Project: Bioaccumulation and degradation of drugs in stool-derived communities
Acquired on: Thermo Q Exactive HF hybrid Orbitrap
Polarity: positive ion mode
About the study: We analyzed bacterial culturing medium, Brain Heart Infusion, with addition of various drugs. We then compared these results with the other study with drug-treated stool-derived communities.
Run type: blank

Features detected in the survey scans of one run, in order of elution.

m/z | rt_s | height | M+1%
183.0292 | 87 | 9.1e4 | -
406.3291 | 87 | 7.9e4 | -
121.9663 | 87 | 7.0e4 | -
242.0222 | 87 | 5.8e4 | -
134.1062 | 87 | 5.6e4 | -
122.0714 | 87 | 5.4e4 | -
254.1399 | 87 | 8.5e4 | -
109.1014 | 87 | 5.7e4 | -
263.0246 | 87 | 5.0e4 | -
93.0741 | 87 | 4.7e4 | -
482.4052 | 88 | 6.2e4 | -
99.0808 | 88 | 5.8e4 | -
293.1958 | 88 | 4.7e4 | -
191.9622 | 88 | 3.5e5 | -
196.1591 | 88 | 1.6e5 | -
138.1026 | 88 | 6.0e4 | -
384.3473 | 88 | 6.0e5 | -
338.3418 | 88 | 5.5e5 | -
538.5388 | 88 | 1.6e5 | -
193.1084 | 88 | 1.6e5 | -
262.1803 | 88 | 1.2e5 | -
272.1504 | 88 | 1.1e5 | -
77.0393 | 88 | 1.0e5 | -
196.2207 | 88 | 9.7e4 | -
244.1908 | 88 | 9.2e4 | -
124.0814 | 88 | 8.9e4 | -
140.1070 | 88 | 8.9e4 | -
197.1673 | 88 | 7.7e4 | -
664.4567 | 88 | 7.5e4 | -
460.2696 | 88 | 7.4e4 | -
132.1298 | 88 | 6.9e4 | -
203.1390 | 88 | 5.4e4 | -
408.3683 | 88 | 4.7e4 | -
433.2415 | 88 | 4.7e4 | -
228.1959 | 89 | 3.1e5 | -
208.1081 | 89 | 1.2e5 | -
87.0921 | 89 | 8.8e4 | -
282.2793 | 89 | 7.4e4 | -
159.1210 | 89 | 6.9e4 | -
243.0175 | 89 | 5.9e4 | -
